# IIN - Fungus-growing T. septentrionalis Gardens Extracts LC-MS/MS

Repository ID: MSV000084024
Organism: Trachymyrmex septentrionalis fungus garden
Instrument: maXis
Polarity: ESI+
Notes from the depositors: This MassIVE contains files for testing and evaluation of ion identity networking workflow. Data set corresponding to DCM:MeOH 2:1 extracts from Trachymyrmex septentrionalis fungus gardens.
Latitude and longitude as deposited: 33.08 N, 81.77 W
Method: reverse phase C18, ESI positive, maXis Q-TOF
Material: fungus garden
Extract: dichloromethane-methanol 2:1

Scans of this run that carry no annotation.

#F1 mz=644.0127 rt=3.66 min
• 129.1065 14
• 194.0423 8
• 198.0697 11
• 213.1209 31
• 287.9506 11
• 292.0977 9
• 310.0093 11
• 354.3025 8
• 432.0999 9
• 450.2341 9
• 466.7766 9
• 517.9503 9
• 519.9921 10
• 535.7849 10
• 539.1353 12
• 563.0240 13
• 582.0012 8
• 602.0190 100
• 603.0432 18
• 639.9124 9
• 639.9896 8
• 641.5237 9

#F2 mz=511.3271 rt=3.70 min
• 124.0802 21
• 132.9897 14
• 133.0834 51
• 143.0818 16
• 155.1001 23
• 177.1141 100
• 189.0974 18
• 192.0992 21
• 221.1267 19
• 232.1257 18
• 239.1515 18
• 262.1151 18
• 306.8828 17
• 313.1437 15
• 336.9129 15
• 337.1326 13
• 352.9489 15
• 380.0183 12
• 397.2624 17
• 426.1627 13
• 455.2253 15
• 468.5326 22

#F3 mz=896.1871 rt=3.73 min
• 174.0293 8
• 218.8556 6
• 273.0681 6
• 275.1636 94
• 276.0297 7
• 276.1738 15
• 277.1756 16
• 277.2085 8
• 278.1797 16
• 351.0042 6
• 524.5212 7
• 572.0941 6
• 591.4768 12
• 635.6413 9
• 644.0135 100
• 645.0092 8
• 645.0324 9
• 646.6778 6
• 648.0209 8
• 658.1609 6
• 672.9479 6
• 718.3678 7

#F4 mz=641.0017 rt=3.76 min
• 162.0970 24
• 195.1189 20
• 196.8736 18
• 310.1813 33
• 320.0195 19
• 324.9919 17
• 351.1855 18
• 366.8229 18
• 404.9134 20
• 424.9906 17
• 436.0242 20
• 460.8741 20
• 518.0057 34
• 522.0150 17
• 540.0234 27
• 581.9001 24
• 583.0447 24
• 601.9716 29
• 602.0350 100
• 603.0671 16
• 622.0239 24
• 639.3076 25

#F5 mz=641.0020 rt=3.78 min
• 213.1171 12
• 311.9284 14
• 334.8391 12
• 399.2304 13
• 451.0099 13
• 469.0910 12
• 475.0727 12
• 481.8910 20
• 494.0008 17
• 505.2530 16
• 509.2554 18
• 514.2216 15
• 515.0851 18
• 540.0092 36
• 561.9926 15
• 568.8027 21
• 581.9854 15
• 602.0146 100
• 602.1008 13
• 603.0457 20
• 621.9452 14
• 640.9929 16

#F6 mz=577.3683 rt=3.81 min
• 133.0858 100
• 144.0770 36
• 147.1496 27
• 155.1013 14
• 159.0632 14
• 159.0987 36
• 177.1080 37
• 177.1308 24
• 183.0966 21
• 199.1314 34
• 219.1240 13
• 233.0606 13
• 252.8162 14
• 314.1801 18
• 320.9228 14
• 322.7966 19
• 357.0266 15
• 365.1273 11
• 397.2415 12
• 443.2990 11
• 456.7976 13
• 489.0679 21

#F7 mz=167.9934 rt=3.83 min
• 104.0394 22
• 109.0117 47
• 110.0243 24
• 113.0015 8
• 120.0755 30
• 135.0175 100
• 136.0195 58
• 137.0320 20

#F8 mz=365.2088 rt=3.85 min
• 99.0973 17
• 132.0797 13
• 149.0975 13
• 158.0901 11
• 158.1212 100
• 159.1241 14
• 159.1454 11
• 166.0778 20
• 184.1267 7
• 188.1455 22
• 192.1045 14
• 195.9778 15
• 197.0099 14
• 235.0956 14
• 242.0763 14
• 243.1282 15
• 277.7764 5
• 280.9289 5
• 328.9196 5
• 365.2114 14

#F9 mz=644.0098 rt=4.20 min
• 117.0904 13
• 124.0843 23
• 133.0852 14
• 177.1112 19
• 184.1039 17
• 207.9519 15
• 210.8464 14
• 236.9305 18
• 255.1398 17
• 303.1432 14
• 351.9568 15
• 352.1692 14
• 393.2135 12
• 472.9404 16
• 524.1728 13
• 532.9079 15
• 542.0052 22
• 602.0298 61
• 602.9920 16
• 641.0288 14
• 642.2611 16
• 644.0125 100

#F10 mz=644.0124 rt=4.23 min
• 177.1184 86
• 181.1130 68
• 221.1355 59
• 308.9118 68
• 308.9923 73
• 320.8148 59
• 329.1495 67
• 393.9286 53
• 393.9676 59
• 398.9738 56
• 402.1466 51
• 412.9550 58
• 443.0148 63
• 476.0009 50
• 478.0017 83
• 518.2224 52
• 528.9272 48
• 602.0206 100
• 603.0222 69
• 611.9511 60
• 622.0504 65
• 628.3365 86

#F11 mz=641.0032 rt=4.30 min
• 188.0029 14
• 261.1053 15
• 293.1168 10
• 300.9619 10
• 310.0575 9
• 310.9946 21
• 372.8745 12
• 432.0373 12
• 454.2313 14
• 505.7134 9
• 536.9792 9
• 540.0044 11
• 560.9352 15
• 563.0532 10
• 582.0339 23
• 587.1894 11
• 596.0922 11
• 602.0185 100
• 603.0320 32
• 622.9946 19
• 631.0190 10
• 640.9998 25

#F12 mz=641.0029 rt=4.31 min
• 159.1233 11
• 179.0332 17
• 285.1591 13
• 289.1842 10
• 374.2374 8
• 391.9740 11
• 408.7999 13
• 436.7908 10
• 451.9477 13
• 455.9956 15
• 457.0223 11
• 538.0138 23
• 539.9977 20
• 541.0129 13
• 561.9937 10
• 567.3467 9
• 580.2193 9
• 582.0244 8
• 582.0606 12
• 602.0182 100
• 602.1102 9
• 603.0224 12

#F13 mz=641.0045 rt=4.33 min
• 148.1094 22
• 170.8501 17
• 229.1545 23
• 245.0409 20
• 311.9558 18
• 322.8653 17
• 393.9557 24
• 432.0690 21
• 463.7024 20
• 490.9634 18
• 540.0044 25
• 547.0071 18
• 554.7589 19
• 558.8018 20
• 562.0463 24
• 591.1613 17
• 602.0266 100
• 603.0075 33
• 607.1466 21
• 619.9411 30
• 639.3188 24
• 641.0024 23

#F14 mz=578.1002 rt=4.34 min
• 133.0865 100
• 144.0753 10
• 146.0870 27
• 153.0768 14
• 170.8664 20
• 175.0902 12
• 177.1096 46
• 196.9008 9
• 236.0678 19
• 283.1770 10
• 305.1755 13
• 310.1940 11
• 328.8215 11
• 332.1096 18
• 363.1898 15
• 408.9472 15
• 447.1008 14
• 467.3941 20
• 548.3400 24
• 557.2013 19
• 571.3335 9
• 576.3234 10

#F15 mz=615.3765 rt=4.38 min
• 102.0721 29
• 124.0791 16
• 133.0881 75
• 134.0777 16
• 140.0694 17
• 155.1015 18
• 169.1155 22
• 174.0739 23
• 175.0958 16
• 177.1123 100
• 177.1539 15
• 188.1029 30
• 190.1151 20
• 218.1072 16
• 221.1413 31
• 232.1214 15
• 263.9313 22
• 265.1686 17
• 284.1541 22
• 302.1269 20
• 515.7725 26
• 528.3220 20

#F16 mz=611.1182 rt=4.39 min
• 113.0558 21
• 117.0850 15
• 124.9889 26
• 131.0645 16
• 146.0909 28
• 168.1049 22
• 177.1120 100
• 178.1148 26
• 199.0923 20
• 199.1270 15
• 207.1100 22
• 221.1494 17
• 244.1243 18
• 265.1647 15
• 327.2083 16
• 353.9357 20
• 469.9476 17
• 499.0968 16
• 503.3100 15
• 534.2568 25
• 558.0157 18
• 609.2640 22

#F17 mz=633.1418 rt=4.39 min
• 124.0845 23
• 133.0831 100
• 144.0783 24
• 146.0904 19
• 155.0943 24
• 166.0930 19
• 177.1124 99
• 188.1075 39
• 195.1226 28
• 201.1091 20
• 219.1198 19
• 243.1229 21
• 243.1470 19
• 265.1682 19
• 300.9847 21
• 309.1898 22
• 353.2174 19
• 361.2024 19
• 389.1101 19
• 577.1799 20
• 604.3281 22
• 633.1395 24

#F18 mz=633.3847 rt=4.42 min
• 117.0834 13
• 121.0367 13
• 133.0852 100
• 166.0921 19
• 168.1030 16
• 174.0736 30
• 177.1123 48
• 188.0990 32
• 192.0337 15
• 221.1302 26
• 222.1370 13
• 228.0728 14
• 235.1353 13
• 265.1663 17
• 283.1961 15
• 332.1839 13
• 462.2291 13
• 544.0158 16
• 546.0013 13
• 579.8504 12
• 613.3459 14
• 622.0510 12

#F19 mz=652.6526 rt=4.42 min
• 102.0675 34
• 111.0725 14
• 117.0924 24
• 124.0801 26
• 133.0833 100
• 134.0877 18
• 144.0754 41
• 146.0922 13
• 158.0887 16
• 164.1022 16
• 166.0912 17
• 175.0947 32
• 177.1102 98
• 188.1004 23
• 210.1159 36
• 221.1333 44
• 265.1746 13
• 302.0959 20
• 373.7089 16
• 481.2439 16
• 528.2920 13
• 569.3204 13

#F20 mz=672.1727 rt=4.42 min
• 102.0667 56
• 133.0863 100
• 134.0827 22
• 144.0594 14
• 144.0757 15
• 155.1061 14
• 159.1041 14
• 168.1024 12
• 175.0929 17
• 177.1107 50
• 199.1270 30
• 221.1460 15
• 251.9975 13
• 266.1714 13
• 300.7656 14
• 309.1904 29
• 327.2184 15
• 349.1785 21
• 602.0200 23
• 613.3488 13
• 623.0377 22
• 624.0444 31

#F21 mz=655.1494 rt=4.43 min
• 102.0668 23
• 124.0831 38
• 124.9891 9
• 133.0850 100
• 157.0858 11
• 160.0445 12
• 166.0858 23
• 168.1002 9
• 170.0229 9
• 175.0912 27
• 177.1114 53
• 188.1010 17
• 221.1478 10
• 243.1501 11
• 265.1671 14
• 283.1736 11
• 287.1447 10
• 309.1902 17
• 327.2015 10
• 384.2018 10
• 512.5994 11
• 602.0419 11

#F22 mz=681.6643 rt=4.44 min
• 124.0782 13
• 131.0590 15
• 133.0859 100
• 139.0570 13
• 144.0736 12
• 155.1003 12
• 158.0878 12
• 166.0897 18
• 168.1043 30
• 175.0984 23
• 177.1116 97
• 188.1078 17
• 213.1186 13
• 219.1222 28
• 221.1338 27
• 230.1519 13
• 249.1719 12
• 265.1277 17
• 283.1816 14
• 309.1895 12
• 328.1741 12
• 425.8958 14

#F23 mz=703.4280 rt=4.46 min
• 102.0676 13
• 113.0587 11
• 124.0798 43
• 133.0874 94
• 134.0885 16
• 144.0766 23
• 146.0969 11
• 177.1121 100
• 188.1019 19
• 199.1277 11
• 207.7799 12
• 219.1296 16
• 221.1265 16
• 222.1471 15
• 235.1182 10
• 240.1010 11
• 265.1621 20
• 283.1718 21
• 332.9000 14
• 602.5119 14
• 635.4224 12
• 644.0065 57

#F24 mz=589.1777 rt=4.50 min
• 102.0676 26
• 124.0799 18
• 131.0649 14
• 133.0858 100
• 142.0877 10
• 144.0872 7
• 155.1017 16
• 166.0839 19
• 175.0937 11
• 177.1072 58
• 221.1361 8
• 227.0092 7
• 238.1566 11
• 260.9430 7
• 265.1678 14
• 283.1713 7
• 284.1837 9
• 393.1960 10
• 437.1716 8
• 523.3992 8
• 558.0081 22
• 586.0347 7

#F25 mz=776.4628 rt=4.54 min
• 115.0735 12
• 119.1007 13
• 124.0800 18
• 131.0684 31
• 133.0839 100
• 135.0989 20
• 146.0936 20
• 155.1039 16
• 166.0906 13
• 168.0991 10
• 175.0963 20
• 177.1127 61
• 178.1166 12
• 199.1249 12
• 221.1409 20
• 239.1362 16
• 243.1391 10
• 371.2178 11
• 644.0526 12
• 708.0388 11
• 732.1503 12
• 756.9131 10

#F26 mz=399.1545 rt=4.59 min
• 114.0701 8
• 115.9672 10
• 133.0641 27
• 133.9650 12
• 144.0813 9
• 145.0650 8
• 149.1346 8
• 150.0878 41
• 151.0775 16
• 151.0991 10
• 153.0778 7
• 163.0967 10
• 213.1261 19
• 221.8561 8
• 229.1593 8
• 229.9728 7
• 232.1687 100
• 233.1760 32
• 265.0939 7
• 267.0941 8
• 294.1943 7
• 300.0522 17

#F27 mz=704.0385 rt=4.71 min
• 124.0775 8
• 133.0856 45
• 144.0729 11
• 146.0944 12
• 177.1103 37
• 183.1237 8
• 204.8644 11
• 223.1489 8
• 232.1261 9
• 254.1365 8
• 265.1662 16
• 298.1714 9
• 309.2040 10
• 353.2080 9
• 371.1942 8
• 427.1197 11
• 441.1575 8
• 468.2483 10
• 551.2826 7
• 595.3619 9
• 644.0078 100
• 645.0189 21

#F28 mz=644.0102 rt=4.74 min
• 145.0817 13
• 169.1067 15
• 177.1201 13
• 199.1205 12
• 200.0496 10
• 204.0551 10
• 251.0943 12
• 279.0987 12
• 309.1959 9
• 404.8406 9
• 439.0291 9
• 455.9860 10
• 475.2078 9
• 501.0207 10
• 518.0185 10
• 597.9491 11
• 602.0226 100
• 603.0251 10
• 637.9782 13
• 640.9998 10
• 642.3491 9
• 644.0049 30

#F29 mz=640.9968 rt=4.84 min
• 132.0493 25
• 155.0857 31
• 166.0697 28
• 177.1027 23
• 203.1342 24
• 247.1330 26
• 270.7190 23
• 296.7413 19
• 302.9891 30
• 403.2276 23
• 413.1774 19
• 478.9701 24
• 479.9779 19
• 540.1087 20
• 546.7549 23
• 550.3633 22
• 593.1486 19
• 602.0070 100
• 602.9897 33
• 614.3404 25
• 619.9775 20
• 622.0109 21

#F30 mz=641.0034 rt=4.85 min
• 175.0911 22
• 177.1157 23
• 283.1931 15
• 315.1223 17
• 318.8750 16
• 319.0505 17
• 331.0075 21
• 376.9391 22
• 378.8459 23
• 380.0057 18
• 390.9911 17
• 393.9485 21
• 484.7425 19
• 493.0913 19
• 514.7579 19
• 542.9462 22
• 583.0493 19
• 599.5917 29
• 600.0432 22
• 602.0068 100
• 603.0317 18
• 623.7834 21

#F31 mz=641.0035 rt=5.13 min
• 175.0370 26
• 188.0679 20
• 233.8662 18
• 248.9126 15
• 255.1566 19
• 281.0187 16
• 373.9598 24
• 402.6906 15
• 430.2061 15
• 434.1325 21
• 437.2456 21
• 455.9877 19
• 463.2598 18
• 515.9694 16
• 518.0009 15
• 540.0078 20
• 582.0071 21
• 582.0636 14
• 585.3162 15
• 601.4435 14
• 602.0358 100
• 603.0190 42

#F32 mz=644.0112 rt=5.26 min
• 133.0843 14
• 152.8882 14
• 169.0423 16
• 170.9612 19
• 172.0843 18
• 203.0689 14
• 204.0208 14
• 221.1471 17
• 263.0107 11
• 286.0306 13
• 328.1097 18
• 353.2239 14
• 387.0592 13
• 510.9789 12
• 518.0076 25
• 537.9974 13
• 540.0020 15
• 563.0042 11
• 602.0212 100
• 622.0312 12
• 641.2982 11
• 641.3250 14

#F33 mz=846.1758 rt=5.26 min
• 210.8882 6
• 225.1469 22
• 261.1170 10
• 310.8435 6
• 374.0221 6
• 381.1005 6
• 402.1442 4
• 494.9916 5
• 580.9659 5
• 583.2876 8
• 619.1791 4
• 622.0248 6
• 622.0685 5
• 638.1548 5
• 638.2229 5
• 644.0089 100
• 645.0223 21
• 686.9545 5
• 734.9907 6
• 817.9050 6
• 830.3691 5
• 830.9346 5

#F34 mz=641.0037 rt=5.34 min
• 252.0812 44
• 265.1070 30
• 319.9901 27
• 328.9513 35
• 335.1275 27
• 346.1501 31
• 359.1749 27
• 397.1104 32
• 444.1763 35
• 448.7901 30
• 456.1240 40
• 532.8256 28
• 533.9718 25
• 539.9908 50
• 552.9900 38
• 562.0272 26
• 573.8135 27
• 602.0243 100
• 602.9984 32
• 603.0343 32
• 639.0454 39
• 641.0025 52

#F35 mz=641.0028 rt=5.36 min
• 241.1565 18
• 277.2202 13
• 306.1012 9
• 308.7586 9
• 324.8932 12
• 363.0219 12
• 371.9648 10
• 381.2477 11
• 417.0315 11
• 506.5233 15
• 509.0023 18
• 537.1047 16
• 538.0051 9
• 540.0018 11
• 547.2564 9
• 557.9805 13
• 597.0178 10
• 599.9664 15
• 602.0233 100
• 603.0379 24
• 604.0522 15
• 637.9689 11

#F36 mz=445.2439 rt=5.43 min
• 111.0421 28
• 119.0838 14
• 129.0600 13
• 138.0299 20
• 155.0491 10
• 155.0725 100
• 156.0768 30
• 172.8608 12
• 173.0790 95
• 217.1079 47
• 218.1090 18
• 241.1558 12
• 248.8913 10
• 253.0023 12
• 255.1603 18
• 295.2323 12
• 322.1735 11
• 345.1608 12
• 345.2039 12
• 346.1651 12
• 383.0841 11
• 445.2486 18

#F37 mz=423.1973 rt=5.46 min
• 118.9248 5
• 135.0784 5
• 147.0648 6
• 219.0918 4
• 226.9973 5
• 250.9263 5
• 254.0363 9
• 266.9674 5
• 270.0018 5
• 270.1312 3
• 295.1879 5
• 298.8295 7
• 313.1919 5
• 316.9585 5
• 321.8142 5
• 358.2170 4
• 378.0601 8
• 382.9417 6
• 401.2109 6
• 423.1974 100

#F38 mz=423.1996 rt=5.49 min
• 119.0644 7
• 140.0347 9
• 162.9223 6
• 173.1268 6
• 195.1237 11
• 199.9783 5
• 224.0570 7
• 251.1337 3
• 254.0310 8
• 254.9138 7
• 290.0872 7
• 295.1964 7
• 332.1953 6
• 341.2270 7
• 341.7595 8
• 342.1935 8
• 349.1576 10
• 350.1919 6
• 362.0601 5
• 370.2015 7
• 404.2684 8
• 423.2012 100

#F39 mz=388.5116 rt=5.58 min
• 109.0921 12
• 117.0679 9
• 129.0704 16
• 135.0096 5
• 143.0695 12
• 149.0224 10
• 161.0535 6
• 167.0612 13
• 191.1451 100
• 208.9670 12
• 247.1268 11
• 250.9435 19
• 278.8487 13
• 283.8572 11
• 307.0662 6
• 310.1510 6
• 313.1046 9
• 317.0158 12
• 322.2255 11
• 386.2223 11

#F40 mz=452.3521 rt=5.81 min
• 100.1121 8
• 129.0677 3
• 133.1069 4
• 160.0825 3
• 161.0938 3
• 161.1212 3
• 165.0761 4
• 185.1248 4
• 191.1434 6
• 195.0698 3
• 203.1412 7
• 216.1092 3
• 221.0434 5
• 297.1887 8
• 298.1815 3
• 299.1962 3
• 315.1716 4
• 353.2458 100
• 354.2486 25
• 359.2578 3
• 366.0545 3
• 367.7862 3

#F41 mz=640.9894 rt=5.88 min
• 152.0684 40
• 184.0625 31
• 235.1384 32
• 251.0122 35
• 303.1959 48
• 323.1404 41
• 331.0050 37
• 339.2895 81
• 351.1945 41
• 371.1591 38
• 413.7937 32
• 413.8329 42
• 517.9738 35
• 539.1025 30
• 558.3080 37
• 579.0327 38
• 602.0151 100
• 603.0107 59
• 622.0153 29
• 637.9716 41
• 639.2184 31
• 640.9976 73

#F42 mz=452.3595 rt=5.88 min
• 96.0862 14
• 100.1183 8
• 105.0692 11
• 191.1379 16
• 192.1484 12
• 210.0680 8
• 227.1027 11
• 241.1250 8
• 272.8735 10
• 272.9435 14
• 281.2050 12
• 297.1557 9
• 297.1932 23
• 300.8308 9
• 309.2107 8
• 313.2694 28
• 335.2281 10
• 353.1403 8
• 353.2444 100
• 354.2570 51
• 361.1367 14
• 411.0792 9

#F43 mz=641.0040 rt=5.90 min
• 102.0733 36
• 268.0532 18
• 275.2033 19
• 309.2057 19
• 313.9689 19
• 339.2943 14
• 360.0769 20
• 394.8573 14
• 446.7520 17
• 470.0007 16
• 486.0097 24
• 539.8727 16
• 554.6208 22
• 556.3198 13
• 558.0138 22
• 562.1964 21
• 581.9892 15
• 601.9669 15
• 602.0237 100
• 602.3182 26
• 603.0363 51
• 622.0179 24

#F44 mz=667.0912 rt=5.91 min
• 187.0578 2
• 207.0166 2
• 261.0499 3
• 272.9907 2
• 329.9722 2
• 331.9580 2
• 337.3364 2
• 352.9235 2
• 416.9516 2
• 477.9571 2
• 477.9925 3
• 483.2704 2
• 540.0103 15
• 542.0499 2
• 558.0492 4
• 559.0378 2
• 621.2696 2
• 622.0313 100
• 622.1284 3
• 622.1790 2
• 623.0311 13
• 624.0589 4

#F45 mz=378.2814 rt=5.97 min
• 100.1209 16
• 101.1011 5
• 135.0742 100
• 136.0856 17
• 150.0307 10
• 156.1257 14
• 172.9681 11
• 184.8322 7
• 191.9572 7
• 193.9312 9
• 214.8942 8
• 223.0539 8
• 239.1370 10
• 253.1738 4
• 302.0171 6
• 317.1493 10
• 359.0186 5

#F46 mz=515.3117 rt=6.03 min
• 104.1078 34
• 105.1081 14
• 146.9881 13
• 181.0445 10
• 240.1124 11
• 258.0372 7
• 307.2857 7
• 313.2210 8
• 313.2501 12
• 313.2778 27
• 350.9023 8
• 409.2259 9
• 419.1914 7
• 433.2416 9
• 448.2514 9
• 459.1596 8
• 459.2112 32
• 459.2570 100
• 479.3336 10
• 479.5035 8
• 485.7487 7
• 486.7224 7

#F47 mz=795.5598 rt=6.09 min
• 156.0736 21
• 184.0713 17
• 222.0049 15
• 326.9200 21
• 333.1728 22
• 335.2050 16
• 341.2238 23
• 371.2072 22
• 406.2192 25
• 465.2694 21
• 477.2990 15
• 487.1006 24
• 496.2424 26
• 497.2641 27
• 498.2870 16
• 499.1757 15
• 500.0493 15
• 643.2724 18
• 702.9352 19
• 751.4578 17
• 777.2490 16
• 795.5648 100

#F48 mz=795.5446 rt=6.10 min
• 205.1163 72
• 206.9863 74
• 329.1771 49
• 375.1685 60
• 376.2559 63
• 386.6901 100
• 403.9873 49
• 411.0106 48
• 443.1433 82
• 471.0759 74
• 477.2736 67
• 499.3549 65
• 529.2478 49
• 532.0464 64
• 602.0155 67
• 679.0963 54
• 711.0492 49
• 727.2972 49
• 729.9254 72
• 743.1941 49
• 753.4207 65
• 793.9902 51

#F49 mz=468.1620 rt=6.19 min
• 166.1619 12
• 198.9567 13
• 212.9991 13
• 225.9438 12
• 295.2029 10
• 300.9064 13
• 306.0358 23
• 307.0692 100
• 308.0706 22
• 334.1371 10
• 335.1900 9
• 339.0488 14
• 339.3690 12
• 341.0660 11
• 355.0860 12
• 356.0261 10
• 356.1026 14
• 357.0156 11
• 374.9461 12
• 398.0853 11
• 465.2604 11
• 466.2357 17

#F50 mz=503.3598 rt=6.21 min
• 136.1177 97
• 192.7682 45
• 228.9088 37
• 233.0725 100
• 239.0648 65
• 258.0341 67
• 288.2282 65
• 309.9478 78
• 324.1064 74
• 367.0635 62
• 382.0444 46
• 385.0936 82
• 436.2311 61
• 447.2979 78
• 464.0784 84
• 468.3486 30
• 500.3112 76
• 501.3025 44

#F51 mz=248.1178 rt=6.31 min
• 124.0905 28
• 130.9882 18
• 135.0751 19
• 151.1015 26
• 157.0607 9
• 166.9992 100
• 175.0634 23
• 185.0099 94
• 187.0211 16
• 190.1348 18
• 193.1184 21
• 203.0274 82
• 219.1180 22
• 220.1194 15
• 221.0241 44
• 221.0453 46

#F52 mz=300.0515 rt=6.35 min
• 105.0684 8
• 150.0150 8
• 152.0426 10
• 166.9816 9
• 186.2375 10
• 188.2296 5
• 225.1499 8
• 258.1794 9
• 298.3475 100

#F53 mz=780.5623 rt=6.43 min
• 124.0763 12
• 130.0731 7
• 184.0368 7
• 184.0714 100
• 185.0816 8
• 206.1146 6
• 207.9966 11
• 255.2215 7
• 277.2471 9
• 281.1731 7
• 321.1697 8
• 437.3008 6
• 457.9739 5
• 482.9697 5
• 627.0503 6
• 676.9595 13
• 681.0095 6
• 723.9116 5
• 734.1821 6
• 741.9323 6
• 753.8120 9
• 760.8324 7

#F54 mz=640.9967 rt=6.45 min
• 99.1193 57
• 235.1346 36
• 239.1230 37
• 250.9458 67
• 281.2495 45
• 301.1396 42
• 347.1676 39
• 363.1670 52
• 370.6555 72
• 449.2296 93
• 466.7349 48
• 482.9087 43
• 485.3189 37
• 503.2180 44
• 526.2818 46
• 529.3076 51
• 539.0379 40
• 578.2360 42
• 601.9633 39
• 602.0197 100
• 612.7704 39
• 622.0458 34

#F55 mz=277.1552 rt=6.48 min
• 95.0516 15
• 121.0371 19
• 149.0247 100
• 150.0290 6
• 224.9925 7
• 242.1933 10

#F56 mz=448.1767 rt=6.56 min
• 113.0064 9
• 139.1057 11
• 146.0241 6
• 155.0780 9
• 178.0483 7
• 182.9893 9
• 184.0682 7
• 213.0309 10
• 239.1462 11
• 256.0250 6
• 272.0391 7
• 279.0288 7
• 318.0373 6
• 325.1532 6
• 331.1700 15
• 354.1925 6
• 386.2114 7
• 404.1815 100
• 405.1861 29
• 405.3471 9
• 430.3625 11
• 448.1719 12

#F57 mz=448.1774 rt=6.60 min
• 95.0829 9
• 102.0888 8
• 155.0098 6
• 156.0129 6
• 157.1146 5
• 169.0959 8
• 199.1420 9
• 211.0440 6
• 212.0596 6
• 220.1301 6
• 241.1520 5
• 246.1123 5
• 258.2150 5
• 293.1540 7
• 309.9974 7
• 323.2588 5
• 329.1652 5
• 362.0642 6
• 404.1829 34
• 405.1835 21
• 406.1715 9
• 448.1776 100

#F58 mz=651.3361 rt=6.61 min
• 182.1227 6
• 193.1237 4
• 202.9504 4
• 213.0155 3
• 224.0623 4
• 233.0674 4
• 238.9073 4
• 259.1200 4
• 296.1903 5
• 321.1448 6
• 324.9938 4
• 518.3589 3
• 522.1120 5
• 522.2455 4
• 537.0930 6
• 571.1559 5
• 607.3383 3
• 609.4130 4
• 630.3663 5
• 632.3628 4
• 636.9886 4
• 651.3334 100

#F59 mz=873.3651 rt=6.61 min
• 129.0746 2
• 144.8313 2
• 319.2006 1
• 367.1396 2
• 404.1857 20
• 404.2455 2
• 405.1899 5
• 428.1841 2
• 444.3536 2
• 445.3598 2
• 448.1039 2
• 448.1763 100
• 448.2817 4
• 449.1814 28
• 450.1834 9
• 451.1799 2
• 459.1067 2
• 465.6876 2
• 501.3000 2
• 600.5033 1
• 711.9750 1
• 815.8467 2

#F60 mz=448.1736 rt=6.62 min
• 95.0838 8
• 105.0672 8
• 123.0786 10
• 175.0825 7
• 179.0072 8
• 181.0516 8
• 205.1250 7
• 209.1107 9
• 225.1695 6
• 259.1646 6
• 261.1464 8
• 273.1807 6
• 289.1729 8
• 303.0815 9
• 333.0550 7
• 349.1714 7
• 373.2754 9
• 404.1836 85
• 405.1885 19
• 406.1829 7
• 427.3441 9
• 448.1760 100

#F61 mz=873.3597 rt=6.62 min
• 232.0371 2
• 315.1934 2
• 325.1466 2
• 343.1799 2
• 404.1939 24
• 405.1967 8
• 406.1650 2
• 406.1991 2
• 448.0597 2
• 448.1708 100
• 449.1699 26
• 449.9700 1
• 450.1732 9
• 451.1571 1
• 455.2353 2
• 475.3427 1
• 491.1205 2
• 592.2009 2
• 603.3146 2
• 720.6882 2
• 792.8869 2
• 828.2094 2

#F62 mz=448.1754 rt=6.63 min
• 117.0893 13
• 121.0819 12
• 123.1222 13
• 155.0942 20
• 159.1110 18
• 165.0298 14
• 165.9950 16
• 173.1232 11
• 188.1395 16
• 192.1338 18
• 219.1296 11
• 241.1543 15
• 245.1376 12
• 288.1919 12
• 291.1366 12
• 325.2680 12
• 340.3141 15
• 374.9945 12
• 391.3160 11
• 392.3083 18
• 404.1715 100
• 405.1721 30

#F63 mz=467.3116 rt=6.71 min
• 107.0872 6
• 143.0036 8
• 152.9722 5
• 175.0320 9
• 228.1136 5
• 268.9901 5
• 297.1721 6
• 339.1702 5
• 348.2423 5
• 352.2251 5
• 357.1661 9
• 365.3489 8
• 385.1698 11
• 391.2832 5
• 393.1888 7
• 394.1891 7
• 403.2153 7
• 406.1706 8
• 407.2485 6
• 449.3058 7
• 464.6658 7
• 467.3091 100
